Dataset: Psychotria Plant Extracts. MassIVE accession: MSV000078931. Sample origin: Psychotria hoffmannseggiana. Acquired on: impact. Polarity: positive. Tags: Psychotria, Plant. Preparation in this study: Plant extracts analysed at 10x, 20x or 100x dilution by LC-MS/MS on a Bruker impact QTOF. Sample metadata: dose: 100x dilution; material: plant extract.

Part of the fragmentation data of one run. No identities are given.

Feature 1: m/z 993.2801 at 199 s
Peak m/z	I(rel)
155.201	0.04
207.059	0.04
250.865	0.04
286.048	0.13
301.070	1.00
302.073	0.25
303.078	0.10
454.979	0.04
463.150	0.07
464.129	0.07
831.232	0.09
832.239	0.09
833.237	0.04
870.198	0.05

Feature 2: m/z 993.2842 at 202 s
Peak m/z	I(rel)
169.104	0.05
286.049	0.05
301.071	1.00
302.071	0.24
303.090	0.05
355.187	0.04
381.110	0.06
463.118	0.07
464.131	0.05
831.237	0.14
832.239	0.06

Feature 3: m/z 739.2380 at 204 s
Peak m/z	I(rel)
228.994	0.06
237.072	0.09
318.028	0.05
319.115	0.11
321.090	0.05
336.672	0.06
347.020	0.05
378.104	0.05
381.114	1.00
382.120	0.18
428.980	0.05
480.097	0.05
536.968	0.05
697.317	0.05

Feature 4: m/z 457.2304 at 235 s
Peak m/z	I(rel)
181.072	0.08
182.081	0.14
245.126	0.09
275.156	0.12
276.157	0.08
293.163	0.19
293.882	0.08
294.167	0.11
295.178	0.30
296.184	0.12
332.130	0.08
380.678	0.10
455.214	0.36
457.230	1.00

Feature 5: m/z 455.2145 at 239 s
Peak m/z	I(rel)
178.803	0.03
181.074	0.04
182.083	0.09
183.093	0.05
220.101	0.05
247.125	0.03
275.158	0.08
293.164	0.40
294.168	0.10
295.173	0.03
303.018	0.03
332.000	0.02
344.345	0.03
455.216	1.00

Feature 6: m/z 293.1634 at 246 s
Peak m/z	I(rel)
144.079	0.11
181.074	0.25
182.083	0.86
183.089	0.34
206.083	0.10
218.082	0.11
219.092	0.61
220.096	0.44
221.104	0.12
222.106	0.14
252.152	0.11
275.153	0.12
291.146	0.11
293.164	1.00

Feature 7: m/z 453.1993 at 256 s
Peak m/z	I(rel)
106.915	0.08
165.073	0.06
179.082	0.07
190.900	0.06
206.079	0.06
219.090	1.00
220.099	0.29
221.098	0.11
261.130	0.09
291.148	0.06
332.036	0.06
341.242	0.07
354.175	0.07
453.199	0.41

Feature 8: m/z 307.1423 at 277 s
Peak m/z	I(rel)
144.081	0.11
146.948	0.06
218.096	0.07
235.126	0.07
245.110	0.09
246.115	0.29
247.120	0.11
259.122	0.14
261.137	1.00
262.139	0.18
263.113	0.07
279.146	0.07
289.129	0.07
307.144	0.14

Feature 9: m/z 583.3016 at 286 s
Peak m/z	I(rel)
151.038	0.11
177.053	0.17
216.180	0.07
223.120	0.08
248.133	0.09
263.112	0.07
263.151	0.23
291.207	0.08
387.207	0.07
399.205	0.30
415.222	0.11
566.299	0.13
581.288	0.13
583.305	1.00

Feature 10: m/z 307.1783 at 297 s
Peak m/z	I(rel)
123.083	0.13
144.081	0.34
181.076	0.35
182.083	0.39
207.092	0.28
208.098	0.14
221.107	0.18
235.122	0.14
247.124	0.38
248.124	0.22
249.138	0.55
250.142	0.16
275.151	0.22
307.178	1.00

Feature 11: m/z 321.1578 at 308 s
Peak m/z	I(rel)
144.082	0.08
145.088	0.05
221.107	0.07
231.096	0.07
232.096	0.04
233.106	0.06
245.108	0.06
246.112	0.33
247.119	0.06
259.122	0.07
261.138	1.00
262.142	0.32

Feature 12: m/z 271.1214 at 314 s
Peak m/z	I(rel)
115.053	0.08
140.048	0.07
142.070	0.07
143.075	0.05
229.087	0.11
230.096	0.05
243.103	0.07
244.111	0.13
254.094	0.17
255.091	0.33
256.099	1.00
257.102	0.18
269.108	0.24
271.122	0.87

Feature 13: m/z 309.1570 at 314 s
Peak m/z	I(rel)
115.058	0.11
143.073	0.15
144.082	1.00
145.085	0.23
158.094	0.11
170.098	0.19
219.096	0.19
249.138	0.16
265.134	0.26
291.150	0.16
292.159	0.12
300.147	0.11
301.161	0.14
307.148	0.29

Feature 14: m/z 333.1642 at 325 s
Peak m/z	I(rel)
110.913	0.14
144.080	1.00
145.087	0.18
170.094	0.17
211.121	0.13
229.046	0.13
271.110	0.16
292.140	0.17
316.088	0.14
322.145	0.17
322.658	0.21
331.105	0.65
331.146	0.16
333.161	0.18

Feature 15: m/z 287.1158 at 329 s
Peak m/z	I(rel)
143.075	0.20
144.080	0.26
234.082	0.14
243.091	0.19
246.117	0.15
255.090	0.17
259.089	0.21
260.104	0.25
262.094	0.14
270.085	0.17
271.088	0.21
272.095	1.00
285.099	0.31
287.116	1.00

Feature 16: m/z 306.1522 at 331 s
Peak m/z	I(rel)
144.081	0.21
184.102	0.11
235.121	0.08
236.132	0.09
260.126	0.11
266.130	0.16
267.137	0.11
277.134	0.13
287.116	0.08
289.131	0.09
290.139	1.00
291.141	0.19
299.145	0.09
306.152	0.24

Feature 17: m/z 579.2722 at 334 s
Peak m/z	I(rel)
171.958	0.14
221.110	0.37
237.139	0.25
248.127	0.14
251.154	0.27
251.184	0.13
261.136	0.17
315.147	0.21
345.166	0.21
355.175	0.20
381.193	0.15
533.276	0.16
561.263	0.21
579.270	1.00

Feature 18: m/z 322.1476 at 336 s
Peak m/z	I(rel)
131.065	0.07
143.071	0.08
144.081	1.00
145.082	0.07
170.093	0.07
239.113	0.06
258.799	0.05
261.137	0.06
265.102	0.05
293.143	0.19
305.142	0.08
314.154	0.14
315.154	0.08
322.147	0.07

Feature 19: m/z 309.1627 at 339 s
Peak m/z	I(rel)
131.080	0.12
144.082	1.00
145.085	0.14
158.094	0.12
170.918	0.11
171.089	0.20
176.091	0.10
183.151	0.10
184.093	0.10
185.109	0.13
236.132	0.12
279.147	0.10
302.163	0.09
307.133	0.18

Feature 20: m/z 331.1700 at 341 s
Peak m/z	I(rel)
143.072	0.20
144.080	1.00
145.087	0.16
170.095	0.20
201.123	0.12
209.105	0.13
221.103	0.13
237.165	0.13
278.121	0.12
280.140	0.18
289.094	0.13
293.149	0.34
294.141	0.11
314.153	0.11

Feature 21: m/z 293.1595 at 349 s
Peak m/z	I(rel)
143.076	0.14
144.080	1.00
145.082	0.20
170.096	0.16
197.107	0.12
225.144	0.10
234.118	0.14
248.129	0.14
252.087	0.11
282.132	0.12
285.136	0.14
286.171	0.10
287.148	0.13
291.141	0.14

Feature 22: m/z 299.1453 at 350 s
Peak m/z	I(rel)
143.070	0.22
144.080	1.00
145.085	0.14
170.107	0.12
192.098	0.10
222.137	0.10
247.125	0.13
250.103	0.11
255.130	0.10
266.107	0.13
290.138	0.16
291.139	0.18
292.141	0.11
297.157	0.16

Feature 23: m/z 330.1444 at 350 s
Peak m/z	I(rel)
143.082	0.11
144.080	1.00
185.112	0.10
197.104	0.10
212.105	0.10
222.118	0.11
224.122	0.10
268.787	0.11
280.136	0.19
293.147	0.26
298.135	0.11
304.114	0.11
315.159	0.27
323.157	0.11

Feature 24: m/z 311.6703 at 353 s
Peak m/z	I(rel)
109.045	0.07
131.077	0.06
143.071	0.09
144.081	1.00
170.094	0.11
171.100	0.07
183.095	0.11
210.116	0.07
236.103	0.06
243.099	0.06
296.128	0.08
298.141	0.07
301.171	0.07
310.141	0.06

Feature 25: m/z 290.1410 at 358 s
Peak m/z	I(rel)
144.081	1.00
170.079	0.15
197.105	0.19
234.111	0.30
247.116	0.20
248.130	0.20
249.133	0.21
252.125	0.23
265.099	0.16
266.109	0.21
273.136	0.15
283.135	0.16
285.140	0.17
290.138	0.19

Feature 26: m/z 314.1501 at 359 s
Peak m/z	I(rel)
117.074	0.19
143.076	0.11
144.081	1.00
145.080	0.13
170.095	0.10
194.095	0.09
221.110	0.11
222.112	0.21
223.120	0.20
252.852	0.10
263.128	0.14
265.132	0.09
288.114	0.10
303.146	0.14

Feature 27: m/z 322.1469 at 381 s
Peak m/z	I(rel)
103.995	0.06
117.068	0.11
131.068	0.07
142.060	0.06
144.081	1.00
145.083	0.10
157.078	0.06
184.104	0.06
221.128	0.06
248.126	0.09
285.136	0.07
307.136	0.11
313.140	0.30
314.143	0.06

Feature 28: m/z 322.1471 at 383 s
Peak m/z	I(rel)
118.072	0.09
143.115	0.09
144.080	1.00
145.085	0.10
176.929	0.09
185.088	0.09
209.116	0.10
220.852	0.11
235.128	0.11
235.183	0.09
291.156	0.09
293.122	0.09
307.134	0.09
313.143	0.24

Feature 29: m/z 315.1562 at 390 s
Peak m/z	I(rel)
117.069	0.15
118.066	0.21
144.081	1.00
155.077	0.10
156.079	0.10
170.095	0.15
172.083	0.10
241.055	0.10
250.108	0.10
270.926	0.09
302.109	0.14
304.801	0.10
309.146	0.11
313.133	0.14

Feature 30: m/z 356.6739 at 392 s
Peak m/z	I(rel)
144.081	1.00
156.067	0.46
211.083	0.42
221.114	0.41
222.112	0.82
232.116	0.41
236.142	0.54
264.119	0.68
265.122	0.73
266.100	0.45
293.118	0.44
299.122	0.42
321.113	0.42
346.175	0.45

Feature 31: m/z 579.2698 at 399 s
Peak m/z	I(rel)
221.110	0.13
249.139	0.19
273.142	0.14
275.116	0.14
288.158	0.20
289.164	0.13
303.148	0.17
390.155	0.14
395.179	0.27
534.268	0.20
551.280	0.14
561.282	0.12
562.261	0.15
579.273	1.00

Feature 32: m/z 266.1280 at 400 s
Peak m/z	I(rel)
95.086	0.14
142.062	0.14
168.068	0.13
224.126	0.14
237.079	0.14
239.122	0.15
241.999	0.13
244.102	0.13
249.091	0.15
251.100	0.16
257.106	0.22
258.114	0.59
259.120	0.50
266.131	1.00

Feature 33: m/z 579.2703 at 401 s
Peak m/z	I(rel)
221.103	0.19
247.124	0.36
248.131	0.26
261.140	0.29
275.116	0.40
276.125	0.19
287.162	0.20
289.163	0.35
303.146	0.32
365.170	0.21
406.192	0.23
551.287	0.20
561.269	0.22
579.273	1.00

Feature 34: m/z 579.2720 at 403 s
Peak m/z	I(rel)
144.082	0.13
222.114	0.14
247.126	0.33
248.126	0.12
249.137	0.17
261.136	0.13
275.115	0.26
287.154	0.30
288.165	0.35
301.136	0.15
303.150	0.22
409.188	0.20
534.262	0.15
579.272	1.00

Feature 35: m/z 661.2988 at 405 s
Peak m/z	I(rel)
144.084	0.14
194.098	0.10
210.095	0.08
263.136	0.08
282.071	0.08
336.147	0.10
380.170	0.13
461.208	0.16
462.216	0.15
570.261	0.08
605.280	0.13
615.300	0.10
643.269	0.08
661.298	1.00

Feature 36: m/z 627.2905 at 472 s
Peak m/z	I(rel)
144.082	0.14
221.106	0.09
223.123	0.17
251.118	0.83
252.122	0.33
303.145	0.07
316.154	0.09
327.149	0.09
335.135	0.10
336.147	0.09
344.152	0.09
345.158	1.00
346.162	0.24
347.153	0.09

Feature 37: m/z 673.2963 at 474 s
Peak m/z	I(rel)
143.082	0.08
168.081	0.08
182.939	0.08
207.060	0.08
249.157	0.08
259.145	0.09
284.880	0.09
306.120	0.08
323.145	0.12
337.153	1.00
338.158	0.25
340.008	0.08
397.488	0.10
551.310	0.09

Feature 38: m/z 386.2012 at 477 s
Peak m/z	I(rel)
143.981	0.05
144.080	1.00
145.083	0.17
194.808	0.06
244.056	0.06
291.352	0.06
291.981	0.06
292.165	0.06
294.159	0.09
300.901	0.06
301.156	0.09
328.725	0.07
337.152	0.08
351.849	0.06

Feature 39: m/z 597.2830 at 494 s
Peak m/z	I(rel)
144.082	0.14
170.096	0.51
171.093	0.50
198.111	0.18
199.086	1.00
200.089	0.27
397.195	0.12
398.200	0.18
399.196	0.14
409.187	0.15
535.262	0.14
580.272	0.14
595.250	0.12
597.279	0.22

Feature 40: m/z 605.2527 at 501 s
Peak m/z	I(rel)
144.083	0.11
181.091	0.10
280.913	0.11
284.094	0.17
286.097	0.11
287.117	0.20
299.119	1.00
300.121	0.11
334.911	0.10
378.182	0.11
407.173	0.11
408.162	0.12
516.193	0.13
605.260	0.11

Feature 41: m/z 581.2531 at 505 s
Peak m/z	I(rel)
144.080	0.07
185.107	0.05
199.086	0.04
279.144	0.04
287.125	0.05
303.150	0.05
313.139	0.05
355.185	0.10
363.131	0.04
383.173	1.00
384.179	0.32
386.195	0.05
497.220	0.05
579.270	0.04

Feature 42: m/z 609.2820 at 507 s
Peak m/z	I(rel)
144.077	0.19
247.123	0.20
248.129	0.52
249.136	0.22
259.120	0.20
275.129	0.29
277.133	0.30
303.144	0.40
329.165	0.66
330.173	0.23
577.255	1.00
578.262	0.71
579.259	0.19
609.286	0.87

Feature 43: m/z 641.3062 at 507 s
Peak m/z	I(rel)
249.101	0.11
251.117	0.20
252.119	0.15
287.118	0.16
291.119	0.11
301.136	0.50
302.136	0.20
303.142	0.20
327.143	0.16
359.177	0.13
360.196	0.10
577.250	0.11
609.276	0.17
641.311	1.00

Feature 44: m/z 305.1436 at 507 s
Peak m/z	I(rel)
144.080	0.26
206.098	0.13
221.113	0.15
223.089	0.17
253.121	0.16
261.116	0.18
266.128	0.13
273.123	0.21
275.128	0.19
280.125	0.26
289.132	1.00
290.137	0.22
299.116	0.14
301.131	0.34

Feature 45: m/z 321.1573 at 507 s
Peak m/z	I(rel)
113.017	0.15
139.916	0.13
143.077	0.13
144.078	0.28
157.056	0.13
170.098	0.26
221.109	0.20
223.120	0.22
233.073	0.13
251.116	1.00
252.121	0.17
289.132	0.44
296.735	0.13
313.136	0.15

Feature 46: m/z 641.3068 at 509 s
Peak m/z	I(rel)
144.071	0.11
249.102	0.19
251.114	0.18
287.114	0.23
301.130	0.27
302.136	0.24
303.149	0.16
315.152	0.09
317.167	0.13
329.164	0.10
335.151	0.10
359.174	0.25
559.269	0.12
641.311	1.00

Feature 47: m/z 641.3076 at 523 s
Peak m/z	I(rel)
170.094	0.15
249.099	0.40
251.119	0.33
301.132	1.00
302.135	0.20
303.147	0.32
327.151	0.32
345.156	0.13
359.176	0.43
577.255	0.22
578.253	0.17
609.287	0.35
610.285	0.16
641.310	0.91

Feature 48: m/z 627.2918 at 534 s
Peak m/z	I(rel)
144.077	0.10
223.120	0.16
249.101	0.08
251.118	1.00
252.122	0.19
327.149	0.51
328.152	0.15
329.130	0.24
330.133	0.12
344.148	0.10
345.160	0.33
346.161	0.14
358.165	0.07
627.296	0.39

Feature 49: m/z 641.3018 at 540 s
Peak m/z	I(rel)
181.081	0.10
222.114	0.12
251.119	0.18
252.116	0.13
260.091	0.10
303.146	0.20
304.152	0.10
314.891	0.12
327.142	0.16
328.133	0.11
360.169	0.14
579.271	0.15
588.466	0.11
641.306	1.00

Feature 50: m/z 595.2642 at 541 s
Peak m/z	I(rel)
171.099	0.14
218.186	0.14
223.128	0.32
244.734	0.12
271.129	0.15
293.129	0.15
313.127	0.14
407.194	0.14
410.186	0.17
520.208	0.15
531.243	0.13
563.272	0.15
578.256	0.16
595.272	1.00

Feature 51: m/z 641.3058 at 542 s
Peak m/z	I(rel)
154.134	0.13
170.096	0.12
171.101	0.15
249.091	0.13
259.126	0.12
270.036	0.13
272.139	0.14
274.146	0.23
288.119	0.12
328.113	0.21
385.857	0.12
393.183	0.15
408.156	0.12
641.311	1.00

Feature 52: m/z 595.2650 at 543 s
Peak m/z	I(rel)
118.959	0.11
170.097	0.22
197.108	0.12
235.122	0.13
265.137	0.23
327.108	0.15
369.164	0.12
371.163	0.13
391.130	0.16
393.190	0.17
407.136	0.11
426.177	0.18
566.251	0.14
595.270	1.00

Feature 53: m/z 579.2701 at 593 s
Peak m/z	I(rel)
165.086	0.06
181.188	0.06
187.146	0.06
221.103	0.08
255.728	0.07
292.158	0.07
297.126	0.09
313.132	1.00
314.132	0.17
315.147	0.57
316.154	0.12
412.351	0.06
425.155	0.07
507.220	0.08

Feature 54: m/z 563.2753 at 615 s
Peak m/z	I(rel)
170.095	0.10
337.169	0.17
351.193	0.10
363.191	0.11
364.178	0.29
365.167	0.13
365.191	0.22
377.183	0.10
378.194	0.38
394.196	0.15
406.192	0.24
533.254	0.12
534.271	0.13
563.277	1.00

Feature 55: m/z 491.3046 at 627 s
Peak m/z	I(rel)
134.113	0.07
180.080	0.06
203.142	0.15
219.175	1.00
220.176	0.21
271.123	0.19
272.123	0.10
272.172	0.06
273.133	0.10
276.236	0.06
361.018	0.06
450.169	0.06
489.290	0.09
491.303	0.07

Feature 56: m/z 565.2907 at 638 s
Peak m/z	I(rel)
144.081	0.07
156.083	0.10
168.083	0.07
170.096	0.30
249.140	0.10
366.196	0.07
367.204	0.07
378.189	0.08
380.213	0.16
381.201	0.07
395.197	0.09
408.207	0.07
563.281	0.12
565.294	1.00

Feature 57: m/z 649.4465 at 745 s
Peak m/z	I(rel)
132.993	0.05
175.956	0.06
184.887	0.07
226.955	0.08
304.989	0.05
402.061	0.07
429.801	0.06
431.119	0.06
458.182	0.06
477.084	0.05
513.141	0.06
592.136	0.05
646.109	0.05
649.447	1.00

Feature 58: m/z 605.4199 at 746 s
Peak m/z	I(rel)
128.955	0.06
158.963	0.05
172.792	0.06
184.901	0.06
265.956	0.06
289.873	0.06
306.858	0.05
314.859	0.09
329.245	0.06
362.922	0.06
407.202	0.05
479.286	0.07
545.921	0.08
605.421	1.00

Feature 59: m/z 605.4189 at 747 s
Peak m/z	I(rel)
128.952	0.09
191.040	0.05
237.116	0.07
252.878	0.08
264.931	0.08
311.258	0.13
331.231	0.06
339.182	0.08
437.232	0.06
455.973	0.08
506.857	0.07
579.227	0.06
602.565	0.06
605.419	1.00

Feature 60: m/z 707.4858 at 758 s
Peak m/z	I(rel)
158.964	0.93
159.993	0.93
226.949	1.00
242.929	0.75
317.258	0.70
341.077	0.81
363.928	0.67
368.820	0.67
371.163	0.88
412.808	0.75
629.017	0.67
638.090	0.68
638.442	0.79
652.992	0.68
